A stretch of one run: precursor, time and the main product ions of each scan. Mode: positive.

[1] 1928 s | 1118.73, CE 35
668.41;30
795.32;100
1005.60;19
1101.55;66

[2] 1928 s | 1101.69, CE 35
339.19;7
340.34;4
485.43;11
486.30;18
487.23;4
536.37;4
607.37;11
608.20;7
647.26;29
648.26;28
665.23;63
666.29;100
746.41;6
860.40;5
892.33;10
893.29;7
971.24;4
1044.48;20
1084.54;52

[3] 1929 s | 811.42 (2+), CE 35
666.40;18
680.21;46
680.92;18
723.01;17
727.73;6
736.72;100
737.35;32
788.53;21
793.32;8
794.25;9
1066.55;9
1164.50;8
1165.50;19
1166.62;6
1221.74;4
1222.62;10

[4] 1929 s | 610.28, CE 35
195.15;16
196.20;6
236.23;10
237.30;4
337.27;4
365.17;8
366.29;14
368.22;7
369.27;10
397.22;65
398.20;97
436.11;10
437.21;11
448.20;66
449.20;100
577.23;6
578.25;42

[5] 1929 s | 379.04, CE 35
309.98;33
310.93;100

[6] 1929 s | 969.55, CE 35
610.93;11
611.93;13
643.35;7
686.05;24
733.36;11
741.87;100
742.94;32
790.97;13
825.41;15
842.09;4
856.56;5
951.47;19

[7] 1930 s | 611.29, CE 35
195.13;15
196.08;11
197.17;5
236.22;7
237.17;5
365.17;8
366.18;12
367.21;9
368.20;7
369.17;8
370.20;8
397.20;40
398.24;85
399.21;79
436.02;5
437.09;12
438.15;8
448.16;27
449.18;88
450.22;100
578.32;11
579.24;46
593.32;7
594.17;6

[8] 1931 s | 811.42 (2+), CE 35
666.18;15
680.12;54
680.89;10
722.71;13
727.78;4
736.66;100
737.45;21
787.79;7
788.51;16
793.21;6
793.98;5
1065.42;7
1066.46;5
1164.49;12
1165.54;12
1166.48;4
1221.56;5
1222.49;5

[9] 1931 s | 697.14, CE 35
260.11;9
330.12;13
345.10;100
353.06;14

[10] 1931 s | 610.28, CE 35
195.15;20
196.24;5
236.13;6
237.24;5
365.22;6
366.27;19
368.23;8
369.31;11
397.22;68
398.23;98
435.08;5
436.18;10
437.14;11
448.16;66
449.16;100
577.39;6
578.28;33

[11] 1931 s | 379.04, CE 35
309.91;31
310.93;100

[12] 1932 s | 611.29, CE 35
174.17;4
195.18;13
196.16;8
236.18;5
237.20;7
366.20;12
367.29;9
369.25;9
370.24;6
397.21;37
398.22;66
399.22;80
435.17;5
436.13;8
437.14;9
438.07;13
448.19;25
449.24;71
450.23;100
578.15;5
579.32;44
593.29;8

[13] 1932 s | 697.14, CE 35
260.06;10
330.15;14
345.10;100
353.08;14

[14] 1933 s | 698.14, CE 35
260.10;10
261.09;8
330.04;18
331.13;12
345.05;97
346.08;100
353.07;14
354.02;11

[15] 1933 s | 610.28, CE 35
195.16;18
196.17;6
224.27;5
236.18;9
365.25;10
366.19;17
368.15;10
369.20;10
397.23;79
398.22;96
436.18;10
437.20;15
448.20;80
449.16;100
577.46;11
578.36;37
592.33;6
593.34;4

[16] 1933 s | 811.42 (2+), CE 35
666.17;9
666.87;4
680.23;39
680.91;10
722.81;10
728.07;6
736.90;100
788.47;15
793.56;10
1066.45;7
1164.51;5
1165.48;19
1166.53;6
1222.48;8

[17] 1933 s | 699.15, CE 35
260.01;11
261.04;11
262.17;5
330.02;14
331.11;16
332.18;11
345.06;100
346.05;96
347.15;99
353.07;15
354.08;13
355.06;15

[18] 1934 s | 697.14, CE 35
260.10;9
330.16;13
345.11;100
353.02;14

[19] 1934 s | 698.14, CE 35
260.12;11
261.14;6
330.03;17
331.08;12
345.08;93
346.05;100
353.05;17
354.05;14

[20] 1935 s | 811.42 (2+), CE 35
666.23;11
666.99;4
680.38;63
681.42;5
722.76;12
723.56;5
728.16;4
736.79;100
737.54;22
788.52;20
793.50;8
1066.42;7
1164.49;8
1165.44;18
1166.48;5
1222.58;8

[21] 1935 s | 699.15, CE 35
260.15;12
261.16;7
262.24;6
330.05;13
331.02;12
332.09;15
345.16;100
346.16;85
347.12;84
352.97;10
354.01;14
355.10;16

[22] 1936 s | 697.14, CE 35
260.11;8
330.12;13
345.09;100
353.05;14

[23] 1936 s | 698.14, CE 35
260.12;12
261.14;7
330.10;15
331.08;14
345.09;95
346.06;100
353.04;16
354.03;13

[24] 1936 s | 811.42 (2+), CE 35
666.23;13
680.20;50
680.94;14
722.77;15
723.47;6
727.96;7
736.79;100
737.43;30
788.30;16
788.93;9
793.51;12
995.51;4
1066.49;9
1164.49;8
1165.50;21
1166.47;6
1221.52;4
1222.53;9
1223.60;4

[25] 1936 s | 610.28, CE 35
195.11;17
196.17;8
236.21;6
365.14;6
366.23;11
368.28;7
369.29;12
397.20;51
398.28;93
436.26;12
437.15;11
448.17;59
449.19;100
577.41;6
578.27;35
592.24;4

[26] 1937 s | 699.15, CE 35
260.08;13
261.17;10
262.24;5
330.08;14
331.09;14
332.17;13
345.07;94
346.07;100
347.07;97
353.04;13
354.03;15
355.07;18

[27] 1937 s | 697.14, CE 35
260.13;8
330.11;13
345.12;100
353.08;14

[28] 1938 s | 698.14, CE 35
260.09;9
261.06;8
330.04;14
331.04;10
345.07;96
346.05;100
353.02;14
354.11;14

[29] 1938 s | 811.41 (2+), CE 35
666.12;12
679.96;16
680.56;43
723.01;14
736.89;100
788.45;20
794.03;6
1066.39;8
1164.55;7
1165.48;17
1166.64;4
1222.57;9

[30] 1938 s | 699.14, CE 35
260.07;10
261.10;11
262.17;5
330.09;21
331.09;15
332.14;13
345.09;96
346.14;100
347.09;99
353.03;15
354.03;16
355.08;12

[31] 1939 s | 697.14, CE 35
260.09;8
330.21;13
345.06;100
353.10;14

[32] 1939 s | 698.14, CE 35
260.15;9
261.19;8
330.09;16
331.17;13
345.07;89
346.08;100
353.03;14
354.03;13

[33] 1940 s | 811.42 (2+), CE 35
666.25;13
680.16;48
680.92;13
722.71;12
723.40;5
736.88;100
788.49;20
793.56;10
1065.43;5
1066.47;8
1164.67;9
1165.54;12
1166.46;5
1221.81;4
1222.57;6

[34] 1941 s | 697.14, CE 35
260.10;9
330.15;14
345.09;100
353.01;14

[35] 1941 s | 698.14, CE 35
260.10;10
261.11;7
330.01;15
331.11;13
345.11;95
346.17;100
352.99;14
354.08;14

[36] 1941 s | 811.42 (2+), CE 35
666.27;8
680.20;42
680.91;18
722.81;17
736.83;100
737.49;22
788.52;22
793.25;4
794.02;5
1066.43;7
1164.46;6
1165.55;16
1166.54;4
1222.50;9

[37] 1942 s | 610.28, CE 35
195.17;17
196.20;5
236.26;7
237.22;4
365.20;8
366.25;13
368.09;10
369.20;9
397.25;60
398.24;100
436.15;9
437.16;14
448.23;70
449.18;98
577.33;8
578.26;33
592.21;5

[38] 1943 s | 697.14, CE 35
260.13;9
330.02;14
345.07;100
353.01;16

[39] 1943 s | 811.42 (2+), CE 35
666.17;12
666.85;4
680.23;39
680.95;13
722.94;14
736.97;100
788.58;18
793.61;7
1066.50;7
1164.55;7
1165.53;14
1166.63;6
1222.53;6

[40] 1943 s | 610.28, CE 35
195.13;16
196.21;4
236.25;5
237.34;4
365.17;6
366.21;13
368.18;8
369.21;13
397.19;54
398.19;99
436.33;9
437.21;9
448.17;52
449.19;100
578.18;42
592.27;4

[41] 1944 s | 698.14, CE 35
260.08;9
261.18;6
330.05;17
331.12;16
345.07;90
346.06;100
353.08;15
354.16;14

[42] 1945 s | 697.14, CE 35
260.13;8
330.13;13
345.07;100
353.03;14

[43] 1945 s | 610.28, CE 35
174.29;4
195.16;17
196.18;7
236.31;6
365.18;12
366.22;11
368.28;8
369.28;8
397.23;68
398.23;100
436.25;9
437.20;15
448.19;76
449.24;87
577.29;11
578.27;34
593.22;5

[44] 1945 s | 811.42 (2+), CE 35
665.80;7
666.52;8
679.82;21
680.50;31
722.31;5
723.00;11
727.70;5
736.62;100
737.41;17
787.77;8
788.55;11
793.47;9
1065.45;7
1066.44;5
1164.50;15
1165.48;10
1221.55;5
1222.59;5

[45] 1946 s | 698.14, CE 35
260.18;9
261.20;7
330.10;16
331.09;12
345.10;99
346.15;100
353.06;11
354.11;14

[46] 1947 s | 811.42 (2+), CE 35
666.20;14
680.21;53
680.85;11
722.81;13
728.09;5
736.75;100
737.47;27
788.51;24
793.26;5
793.94;6
995.49;5
1065.43;4
1066.47;8
1164.38;8
1165.47;20
1166.51;6
1221.62;5
1222.56;8

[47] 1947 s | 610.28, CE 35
195.12;15
196.09;4
236.17;9
365.19;8
366.24;18
368.24;10
369.20;11
397.23;68
398.26;85
436.24;8
437.17;13
448.22;68
449.28;100
577.28;10
578.34;35
592.26;6
593.30;4

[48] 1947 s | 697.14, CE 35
260.19;7
330.12;14
345.03;100
352.97;14

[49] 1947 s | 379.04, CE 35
309.98;30
310.97;100

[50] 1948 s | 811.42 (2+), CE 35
666.23;13
666.97;6
680.22;59
680.96;15
722.71;16
723.55;6
727.76;4
736.80;100
737.44;38
788.30;24
789.07;6
793.63;10
802.04;5
1065.33;5
1066.48;7
1164.51;9
1165.49;24
1166.60;7
1222.59;9
1223.63;4

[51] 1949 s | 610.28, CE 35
195.14;17
196.13;6
236.20;9
237.20;4
365.27;10
366.25;14
368.19;10
369.24;9
397.23;83
398.19;100
436.17;11
437.20;14
448.23;86
449.19;91
577.27;11
578.23;42
592.32;6

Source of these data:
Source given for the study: Spinacia oleracea
Instrument: LTQ-FT (Thermo Fisher Scientific)
Sample: organism: Spinacia oleracea; cultivar: Nihon; tissue: leaf
Data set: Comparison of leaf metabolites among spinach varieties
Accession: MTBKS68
